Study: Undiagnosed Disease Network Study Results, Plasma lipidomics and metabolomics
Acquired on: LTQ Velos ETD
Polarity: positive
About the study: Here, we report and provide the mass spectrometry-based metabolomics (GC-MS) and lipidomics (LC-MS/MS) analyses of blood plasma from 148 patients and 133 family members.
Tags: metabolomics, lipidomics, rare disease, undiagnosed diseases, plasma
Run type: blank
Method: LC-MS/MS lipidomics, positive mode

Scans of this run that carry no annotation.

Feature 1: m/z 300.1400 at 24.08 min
283.0987, 100
282.2332, 43
273.1136, 6
263.8869, 3
258.0735, 7
255.2916, 4
254.2018, 9
247.0778, 19
241.0496, 21
240.0523, 7
222.9272, 4
222.1269, 5
220.1592, 4
215.0566, 7
200.1920, 3
183.0491, 4
177.1764, 11
169.9326, 3
142.0323, 6
115.0369, 4
102.0501, 3
100.0966, 3

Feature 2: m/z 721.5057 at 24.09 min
667.4824, 88
610.9282, 40
605.3820, 62
520.4125, 39
448.4382, 52
375.3259, 56
371.1634, 100
363.2535, 48
357.1482, 76
324.8776, 51
274.8880, 50
269.1308, 43
268.0035, 49
187.9212, 38
187.9038, 41
181.0825, 73
123.0411, 82

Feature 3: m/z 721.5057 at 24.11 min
712.9804, 10
704.4454, 44
703.5871, 85
702.6779, 37
686.7498, 14
685.8058, 25
665.4953, 12
663.7436, 9
663.0131, 27
661.4457, 100
644.6530, 11
637.2866, 12
636.3696, 26
633.2317, 13
617.4074, 14
605.4767, 9
591.3304, 25
589.5295, 10
573.2455, 14
531.5500, 10
477.2993, 14
387.2351, 13

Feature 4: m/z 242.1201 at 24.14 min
225.1939, 38
224.1693, 100
223.1187, 10
214.1830, 8
207.0567, 7
200.9003, 7
200.1302, 15
196.2307, 15
185.0801, 8
184.0487, 10
183.1312, 18
182.0529, 80
173.1845, 5
169.0045, 13
167.9391, 7
165.0844, 7
155.9772, 5
152.1463, 5
124.0488, 5
99.0857, 5
97.9985, 6
80.9608, 6

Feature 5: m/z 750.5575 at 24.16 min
741.8808, 16
733.5865, 44
732.6213, 100
731.7319, 25
723.5737, 13
722.6484, 13
715.5850, 57
714.5222, 23
704.2109, 18
692.4455, 31
691.5632, 14
690.4838, 56
687.5762, 35
672.6128, 11
669.3475, 19
666.0930, 24
665.2855, 32
663.4608, 43
662.3476, 12
617.5028, 11
607.4332, 13
419.4008, 11

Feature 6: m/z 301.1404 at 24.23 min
301.1377, 100
283.2210, 9
281.9397, 1
273.1348, 3
270.1070, 2
265.1001, 1
257.1285, 2
255.2990, 2
245.0754, 2
243.1984, 1
241.9338, 3
241.1273, 5
213.0085, 2
209.1239, 3
197.0416, 1
178.9781, 1
178.1199, 1
173.1410, 3
137.1398, 2
100.1368, 1
99.1018, 3
97.0963, 1

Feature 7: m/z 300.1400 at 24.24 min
290.9798, 17
283.0668, 38
282.1845, 100
266.1952, 30
258.2335, 18
255.1160, 7
241.9818, 24
241.0088, 8
239.9481, 34
226.0959, 13
223.0112, 22
212.1462, 15
169.1844, 12
167.9602, 8
164.9443, 10
162.1418, 11
160.0651, 9
152.9041, 16
149.0019, 11
127.9774, 8
127.1648, 23
106.0568, 17

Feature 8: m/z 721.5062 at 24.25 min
667.4830, 60
607.0705, 47
586.7590, 45
563.6328, 52
562.1190, 44
372.1665, 66
371.1643, 100
359.8854, 55
357.1496, 88
314.2885, 45
274.0592, 51
264.2333, 41
255.1194, 86
211.0960, 70
197.0771, 69
195.0973, 46
189.1452, 55
181.0836, 75
123.0417, 99
109.1012, 70
103.1258, 47
95.0864, 49

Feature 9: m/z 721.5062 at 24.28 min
704.5861, 50
703.5330, 100
702.6749, 39
694.6171, 17
691.2603, 9
686.5616, 28
685.5569, 40
675.4943, 23
674.1356, 14
663.5101, 12
661.5292, 72
660.4070, 10
647.4080, 23
637.1237, 15
636.2258, 24
635.2175, 17
605.2822, 17
595.3881, 25
591.3428, 38
533.2417, 14
531.3145, 11
529.5858, 11

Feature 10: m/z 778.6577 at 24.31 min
762.7908, 2
761.6042, 19
760.6958, 14
743.6054, 100
742.9303, 14
731.5451, 7
718.6506, 1
713.5798, 1
693.4619, 1
654.6540, 1
646.6107, 2

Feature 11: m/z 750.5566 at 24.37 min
741.4114, 12
733.5653, 74
732.7317, 100
731.9797, 41
715.5800, 34
714.6533, 27
709.5950, 10
707.6072, 9
692.5164, 42
691.4612, 30
690.4201, 62
687.4805, 53
669.5214, 13
665.2875, 28
663.5231, 25
662.6388, 15
633.4722, 8
607.4613, 8
517.1599, 9
498.3713, 11
448.4950, 9
359.3743, 9

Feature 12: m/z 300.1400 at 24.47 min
283.9748, 8
283.1430, 100
282.2362, 61
281.1827, 5
265.1340, 22
264.2000, 6
254.2610, 9
247.0807, 5
241.1019, 8
240.1884, 19
239.0364, 18
238.1430, 5
236.9400, 10
228.1636, 9
226.0249, 12
212.0266, 14
211.1358, 13
199.1625, 12
155.9510, 13
122.9336, 15
109.0690, 10
100.0418, 12

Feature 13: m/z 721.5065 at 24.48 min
605.3728, 74
594.3835, 41
567.2787, 40
549.3116, 51
426.4403, 37
404.1277, 37
397.2787, 40
371.1642, 100
369.4148, 37
357.1471, 67
330.0653, 36
322.7739, 31
267.2548, 36
255.1233, 53
237.1091, 39
209.1124, 34
197.0789, 69
195.0985, 50
181.0847, 63
177.8047, 35
137.0570, 42
123.0417, 61

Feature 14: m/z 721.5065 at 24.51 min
704.4775, 48
703.5638, 73
702.6938, 38
694.6903, 17
686.7053, 28
685.6233, 31
675.4485, 19
665.3940, 16
663.3151, 23
661.3839, 100
636.3445, 36
635.4310, 16
633.3573, 16
595.4000, 29
594.3343, 18
591.3582, 18
581.3672, 13
580.1576, 16
533.3570, 19
531.2568, 16
397.2553, 14
371.2018, 17

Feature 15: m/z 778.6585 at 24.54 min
763.4592, 2
762.4474, 3
761.5659, 19
760.5860, 13
743.5129, 100
731.5062, 5

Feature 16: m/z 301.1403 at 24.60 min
284.3503, 33
283.1933, 100
273.2456, 8
271.1388, 27
258.9820, 12
258.2198, 17
253.2442, 17
245.0547, 73
237.9388, 19
228.1457, 19
213.1413, 23
211.0935, 31
207.0746, 18
197.0387, 28
188.9889, 22
151.1237, 10
147.1077, 10
135.9422, 14
112.9963, 16
111.1068, 17
106.0941, 15
88.1046, 33

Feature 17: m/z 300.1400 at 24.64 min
283.2072, 58
282.1585, 100
281.0896, 9
269.0869, 17
265.2053, 5
259.1170, 7
258.0913, 4
254.2704, 4
252.7783, 7
243.1941, 7
242.2449, 9
241.0755, 4
240.2397, 20
236.2331, 10
230.0274, 1
229.2599, 7
218.2491, 3
215.0196, 4
178.2057, 4
123.0035, 6
94.9916, 5

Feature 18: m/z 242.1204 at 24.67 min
225.1766, 43
224.0483, 100
223.2484, 9
221.0282, 10
214.0817, 7
207.1586, 7
206.1618, 15
199.9919, 15
198.1565, 9
197.1330, 15
196.1598, 21
184.0488, 11
183.0768, 25
182.0355, 64
181.1599, 7
170.0811, 10
169.1664, 9
142.1278, 12
123.0070, 6
112.1214, 6
98.0562, 5
81.0838, 5

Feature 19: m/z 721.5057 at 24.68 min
703.5352, 42
605.3782, 66
594.7126, 44
594.3746, 52
591.2392, 42
549.3129, 57
469.2003, 66
371.1630, 79
358.1479, 49
357.1468, 92
341.9564, 56
338.3019, 39
321.8309, 40
297.2233, 39
267.0563, 43
165.0089, 37
149.1348, 40
137.0573, 86
123.0414, 100
97.1012, 50
91.9837, 32

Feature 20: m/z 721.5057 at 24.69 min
704.4570, 69
703.5001, 95
702.5082, 30
694.7538, 16
686.4866, 27
685.5093, 35
677.4096, 16
664.5048, 14
663.5981, 27
662.5513, 15
661.4261, 100
658.2302, 13
647.3820, 25
636.3217, 44
633.3058, 15
603.4338, 13
595.4093, 39
591.2667, 31
533.3918, 13
531.3249, 17
517.2520, 13
489.4435, 15

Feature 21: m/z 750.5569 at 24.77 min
750.5602, 100
733.5803, 16
732.5793, 42
731.7483, 7
723.6718, 7
715.5307, 25
714.4429, 9
693.5005, 8
692.3618, 21
690.6260, 7
689.8597, 5
687.4103, 7
665.4056, 11
663.4681, 6
660.2000, 3
632.7261, 4
607.3022, 3
530.1050, 4
447.3440, 3
416.0488, 3
374.2178, 4
311.0556, 4

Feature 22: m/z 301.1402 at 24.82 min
301.1438, 100
284.1635, 5
283.1931, 6
266.1328, 1
259.1508, 2
255.3081, 7
245.1425, 15
243.2220, 2
241.9186, 2
241.0859, 10
240.1834, 13
217.2051, 3
215.0027, 3
212.7899, 3
187.1066, 3
180.9771, 3
177.0964, 1
175.0921, 2
171.1398, 4
158.9969, 3
145.1158, 1
81.9911, 1

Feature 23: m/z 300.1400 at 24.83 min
283.0766, 100
282.2221, 83
259.0021, 35
247.1668, 7
241.3028, 32
240.2303, 41
218.9794, 11
212.1142, 11
210.1602, 60
206.9922, 43
186.0192, 14
178.0752, 24
171.0354, 46
169.0357, 34
168.1302, 27
145.1152, 16
139.9749, 22
123.0851, 26
122.1016, 14
109.0197, 15
98.0916, 9
97.0922, 21

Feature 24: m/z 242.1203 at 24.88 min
225.8769, 5
225.1656, 38
224.1793, 100
223.0164, 7
199.8355, 37
198.1308, 7
196.2102, 28
184.1938, 8
182.9882, 18
181.9980, 68
169.1813, 21
168.0553, 6
166.0162, 7
156.1967, 7
143.0209, 6
142.1382, 7
138.0827, 5
130.0522, 8
127.9735, 8
111.0275, 5
110.0782, 5
98.0270, 9

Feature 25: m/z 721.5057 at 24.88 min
605.3838, 42
587.0988, 33
573.0829, 33
538.4000, 35
469.2015, 36
432.1613, 33
377.3630, 40
371.1636, 100
357.1493, 69
343.0527, 42
289.2529, 29
255.1220, 52
209.0757, 33
208.1605, 35
199.2354, 33
197.0803, 64
191.8907, 32
181.0832, 55
137.9331, 31
137.0583, 44
123.1177, 37
123.0420, 89

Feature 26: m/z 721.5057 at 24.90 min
712.0105, 15
704.5436, 41
703.5505, 100
702.7660, 26
694.5931, 12
686.7532, 23
685.6244, 42
684.8160, 12
665.3610, 17
663.4139, 29
661.3716, 54
647.5486, 12
645.3826, 15
637.1507, 13
636.1422, 41
633.4490, 19
595.3318, 44
594.4973, 13
591.3840, 20
443.4307, 12
387.1494, 15
385.1689, 12

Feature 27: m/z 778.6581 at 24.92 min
763.0494, 2
762.1130, 1
761.4775, 18
760.4926, 10
743.4838, 100
731.5128, 5
713.5281, 1

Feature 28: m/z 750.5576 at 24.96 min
733.6136, 79
732.5900, 100
731.8616, 35
715.6158, 58
714.5792, 16
707.4867, 14
692.3797, 22
691.5256, 27
690.4056, 28
689.2996, 10
687.3445, 27
676.5328, 10
675.0535, 11
673.5504, 10
665.1943, 29
663.4294, 16
662.4454, 17
647.7275, 11
620.3654, 17
590.4368, 11
576.4742, 23
519.3231, 13

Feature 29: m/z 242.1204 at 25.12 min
225.1921, 37
224.1619, 74
214.1041, 10
207.9742, 9
205.1336, 6
204.0938, 6
201.1609, 7
200.1246, 12
198.0167, 6
197.0084, 5
196.0474, 16
190.1751, 6
183.9770, 14
182.9625, 28
182.0556, 100
179.2181, 7
178.1682, 6
169.0277, 23
164.1773, 6
155.0811, 5
139.0547, 10
98.1248, 10

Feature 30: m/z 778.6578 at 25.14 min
763.4618, 1
762.6251, 2
761.5923, 20
760.6746, 9
743.5457, 100
742.1138, 1
731.5386, 6

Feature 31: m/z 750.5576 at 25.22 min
742.0760, 9
733.7654, 82
732.6619, 100
731.9130, 29
720.5339, 13
715.4654, 63
714.5468, 29
708.4094, 12
693.1592, 10
692.4720, 25
691.4503, 20
690.5841, 41
687.6641, 23
687.0478, 10
673.3091, 12
665.2650, 30
663.4742, 27
649.4841, 12
633.3869, 9
632.2640, 9
604.6299, 10
524.2518, 9

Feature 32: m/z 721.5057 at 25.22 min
609.8264, 13
606.9963, 13
605.3748, 12
595.3373, 44
477.8515, 10
469.1968, 38
436.0201, 13
422.3995, 12
411.4557, 11
397.2744, 100
386.1775, 13
371.1643, 21
357.1479, 15
348.4294, 9
308.2947, 13
255.1223, 12
251.1255, 11
239.1227, 11
197.0776, 16
181.0841, 17
137.0573, 15
123.0416, 28

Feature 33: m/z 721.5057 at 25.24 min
704.6454, 45
703.5611, 100
702.6474, 50
694.7095, 12
692.4228, 16
686.6517, 12
685.5416, 29
663.3539, 11
661.3856, 77
658.3761, 13
647.4464, 12
636.1857, 20
617.2994, 11
607.4432, 13
603.1053, 12
595.3619, 67
591.2250, 26
533.2635, 19
469.3847, 14
397.2806, 94
385.0176, 14
357.0830, 12

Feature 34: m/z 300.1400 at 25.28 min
283.2538, 93
282.2087, 100
265.2747, 14
254.2037, 2
253.1398, 3
240.9362, 8
240.0438, 2
226.2810, 21
211.1905, 3
200.0925, 5
194.1956, 3
191.0164, 10
169.0237, 16
168.0603, 8
160.0985, 6
137.1206, 2
123.0359, 4
121.1421, 3
114.1423, 34
110.1013, 4
97.0097, 18
94.0923, 5

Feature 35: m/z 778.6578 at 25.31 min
731.4468, 15
703.6763, 13
693.3993, 12
593.1387, 14
543.9215, 11
509.8520, 10
496.2119, 11
394.0447, 10
392.7831, 10
317.3281, 11
291.0006, 11
288.2166, 12
271.0484, 24
253.0372, 52
239.0586, 55
237.0429, 100
227.0215, 15
221.0481, 70
209.0110, 17
193.0169, 12
179.0524, 11
163.9408, 15

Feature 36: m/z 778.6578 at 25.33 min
762.5059, 2
761.5526, 19
760.5252, 10
744.2998, 1
743.5335, 100
742.0747, 2
731.5462, 7

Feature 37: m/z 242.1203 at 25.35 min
225.1625, 48
224.1216, 100
206.1398, 24
200.9957, 17
200.1697, 24
199.1265, 9
197.2406, 15
196.2292, 17
185.2147, 8
184.0708, 25
183.0949, 26
182.0417, 86
181.0613, 11
169.0530, 24
168.0566, 9
166.1502, 11
164.0485, 13
160.0000, 8
156.1266, 8
140.0479, 10
124.0274, 9
123.0156, 12

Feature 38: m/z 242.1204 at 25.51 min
224.9810, 33
224.0177, 100
210.1634, 2
206.1384, 12
205.2568, 6
200.1940, 19
196.0547, 20
186.0594, 6
182.0133, 45
180.0606, 9
178.2077, 2
172.8338, 4
169.0949, 11
165.0553, 6
150.1364, 3
143.1135, 3
141.1289, 6
98.0577, 9
96.9888, 2
83.9981, 3
83.0899, 3
74.0984, 2

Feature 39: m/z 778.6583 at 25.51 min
682.1714, 13
671.0699, 12
625.0164, 11
579.4940, 11
499.2338, 10
458.8415, 11
450.3303, 10
283.2595, 11
271.0500, 15
253.0385, 58
239.0580, 59
237.0429, 100
221.0482, 76
209.0119, 32
171.1198, 14

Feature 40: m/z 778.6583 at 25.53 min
763.0828, 2
762.4652, 1
761.5156, 24
760.5680, 10
743.5690, 100
742.9482, 18
731.5374, 6
646.3875, 1

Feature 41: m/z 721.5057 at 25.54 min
661.4362, 14
657.7355, 9
639.2724, 9
595.3365, 97
519.1827, 9
517.2780, 9
501.3326, 10
469.1971, 100
424.7736, 9
397.2740, 14
372.1646, 12
371.1610, 19
357.1479, 19
346.2820, 8
343.0549, 37
255.1200, 22
239.1188, 11
181.0845, 16
126.1351, 8
123.0413, 25
108.9502, 8
95.0864, 11

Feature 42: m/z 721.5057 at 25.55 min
712.6788, 5
704.7352, 12
703.6519, 58
702.6627, 21
691.6669, 6
686.7789, 5
685.5323, 6
675.6152, 5
663.5519, 11
662.7311, 4
661.3616, 20
647.4482, 4
636.4257, 10
621.4805, 7
596.3658, 5
595.3196, 100
591.3726, 8
575.3541, 7
573.4167, 6
469.1998, 11
397.3231, 18
329.4031, 4

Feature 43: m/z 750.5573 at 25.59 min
750.5667, 100
740.8497, 8
733.6012, 37
732.6882, 42
731.7205, 6
723.6762, 7
715.6601, 22
714.9893, 12
704.7098, 12
693.3851, 6
692.3908, 22
691.3759, 7
690.4998, 14
687.5914, 7
665.2638, 15
663.5488, 12
661.5074, 6
614.4104, 6
596.0878, 6
507.4863, 11
493.4875, 6
479.4551, 7

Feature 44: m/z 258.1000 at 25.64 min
241.1772, 100
240.1443, 41
238.9459, 5
230.1069, 9
223.1115, 10
222.1587, 11
216.1259, 14
215.1354, 8
214.2632, 6
212.1825, 14
199.0509, 18
197.9763, 36
196.1029, 10
182.0334, 7
181.0267, 7
167.1558, 7
163.1006, 7
145.0288, 6
117.0464, 5
101.0943, 5
91.1290, 9
83.0543, 5

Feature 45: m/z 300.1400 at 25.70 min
284.9850, 69
283.1180, 100
282.2013, 94
272.2939, 22
265.2086, 57
264.2481, 21
258.9651, 51
258.2897, 65
240.9989, 29
240.1997, 92
239.2780, 22
222.2589, 43
198.0871, 34
189.0840, 20
183.0811, 27
176.0627, 39
148.9178, 33
139.0856, 29
136.9791, 53
123.9081, 27
114.0957, 28
98.0604, 18

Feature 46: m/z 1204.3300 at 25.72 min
1186.9739, 21
1186.0026, 15
505.0473, 27
504.0852, 23
503.1345, 32
430.9958, 38
430.0218, 63
429.0016, 100
415.0251, 7
357.0627, 20
356.0583, 24
355.1101, 50
343.0406, 10
342.0592, 16
340.9810, 31
326.9210, 8
325.9050, 10
324.9026, 8
299.0063, 8
283.1019, 10
281.9915, 19
281.0076, 60

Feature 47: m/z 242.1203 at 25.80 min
225.1586, 46
224.2311, 70
210.1880, 4
200.0762, 23
198.2297, 4
197.1606, 4
184.2063, 8
183.1523, 17
181.9140, 100
172.1300, 5
169.0891, 19
168.2148, 9
167.1643, 4
165.1496, 4
160.0176, 3
159.0276, 3
142.1589, 3
138.0393, 6
117.1448, 4
115.1216, 4
99.1050, 4
98.0527, 12

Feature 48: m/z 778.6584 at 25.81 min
760.5471, 12
744.8953, 10
657.7400, 12
622.4536, 10
617.2797, 12
528.7003, 10
502.9102, 12
410.1884, 12
382.8332, 10
271.0504, 21
255.0492, 11
253.8545, 11
253.0379, 42
239.0593, 52
237.0426, 100
227.0231, 11
225.0071, 26
224.1957, 11
221.0477, 73
209.0117, 16
122.8353, 10
109.9709, 10

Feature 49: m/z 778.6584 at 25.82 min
763.8699, 1
762.6744, 2
761.5545, 20
760.5688, 10
743.5797, 100
742.7613, 11
731.5469, 6

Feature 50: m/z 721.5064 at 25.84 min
627.5623, 3
595.3369, 100
501.3091, 4
469.1960, 96
439.9688, 3
399.9464, 4
397.2787, 5
385.1790, 5
375.1529, 4
372.1671, 6
371.1650, 9
357.1436, 4
343.0555, 51
251.1260, 3
237.1091, 4
211.0949, 5
197.0797, 6
195.0998, 5
181.0833, 5
156.1709, 3
123.0421, 6
109.9161, 3

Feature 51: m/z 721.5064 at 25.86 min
704.6403, 10
703.5268, 15
702.5934, 6
686.5544, 3
685.3889, 2
675.4871, 2
662.7647, 3
661.3543, 10
647.2799, 3
636.3094, 3
596.3052, 9
595.2653, 100
591.2946, 2
573.3214, 2
533.3694, 2
531.4552, 2
477.4207, 2
469.0813, 11
461.1448, 2
421.2643, 2
397.2378, 4
342.9907, 3

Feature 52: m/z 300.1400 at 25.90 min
283.1182, 100
282.1708, 67
272.1548, 9
258.0401, 15
257.0503, 7
252.0162, 10
245.1400, 9
242.2111, 8
241.2154, 11
239.8449, 12
238.0919, 7
226.8391, 15
209.0360, 8
208.0657, 13
188.9517, 21
182.0244, 6
153.0085, 7
149.0634, 7
136.9856, 8
127.8660, 11
124.0744, 15
101.9015, 9

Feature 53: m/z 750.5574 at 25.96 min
741.2441, 14
733.5122, 87
732.5989, 100
731.6497, 14
727.6588, 10
715.6158, 67
714.6171, 18
706.5505, 16
693.4871, 19
692.4329, 38
691.4818, 16
690.4683, 15
665.4792, 48
664.6594, 15
663.5844, 28
652.6539, 16
576.4534, 15
549.4761, 13
544.4201, 11
507.4124, 20
490.4828, 12
473.0044, 11

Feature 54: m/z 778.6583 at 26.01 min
703.5355, 9
647.6132, 7
623.5239, 8
585.4833, 7
577.9754, 7
529.1776, 9
519.0056, 8
271.0478, 21
256.8382, 7
255.0534, 15
253.0383, 49
243.0183, 8
239.0590, 54
237.0431, 100
234.9794, 7
229.2527, 7
227.0201, 10
225.0085, 15
221.0485, 79
209.0114, 25
201.0495, 7

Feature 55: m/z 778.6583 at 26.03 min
763.8474, 1
762.7214, 2
761.5391, 20
760.6182, 10
744.2451, 1
743.4715, 100
742.0187, 1
731.4785, 5

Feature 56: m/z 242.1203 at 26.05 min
225.1891, 34
224.1336, 100
222.9351, 7
214.1676, 7
207.0383, 7
206.2439, 7
201.1170, 11
200.1172, 22
197.1432, 5
196.1892, 13
194.8303, 6
183.0576, 13
182.1107, 75
170.1079, 5
169.1946, 23
154.0546, 8
152.9924, 5
142.0275, 13
123.1401, 6
105.1115, 5
98.0979, 5
80.9464, 6

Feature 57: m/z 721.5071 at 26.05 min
661.4427, 3
653.9458, 3
595.3372, 100
584.0292, 2
577.2793, 2
497.3133, 3
477.3170, 3
469.1965, 88
372.9669, 3
371.1636, 7
343.0544, 31
277.3017, 2
277.2812, 3
197.0797, 4
195.0986, 4
137.0571, 5
123.0418, 6
118.9353, 3
109.1022, 3

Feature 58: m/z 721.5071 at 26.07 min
704.4700, 8
703.5843, 17
702.6834, 4
690.3687, 2
689.4992, 3
686.5856, 2
685.8203, 3
685.1382, 2
663.3547, 3
661.3951, 9
658.6016, 2
647.2561, 2
636.3363, 4
596.2332, 7
595.2582, 100
594.4329, 4
591.2696, 2
589.3338, 2
531.1222, 2
469.1016, 13
397.2355, 1
373.2107, 2

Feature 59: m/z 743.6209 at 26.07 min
346.1876, 3
271.0495, 19
255.0538, 21
253.0380, 53
243.0173, 9
239.0586, 70
237.0431, 100
236.8075, 3
235.0262, 6
227.0231, 17
225.0070, 21
221.0483, 85
211.0265, 9
209.0117, 32
194.9977, 3
193.0170, 20
180.9805, 6
164.9861, 3
123.1177, 5
116.8452, 3
111.1174, 3
107.0785, 3

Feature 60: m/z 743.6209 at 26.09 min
731.6105, 15
726.2896, 7
725.5376, 100
724.6711, 17
713.3751, 33
708.4803, 6
701.4375, 29
685.4641, 7
683.4623, 13
507.2988, 11
491.2172, 39
489.3481, 38
479.1695, 16
477.3142, 8
473.2763, 87
472.4543, 5
461.2090, 40
459.2388, 4
253.0125, 9
236.9695, 11
234.9334, 5
220.9807, 5
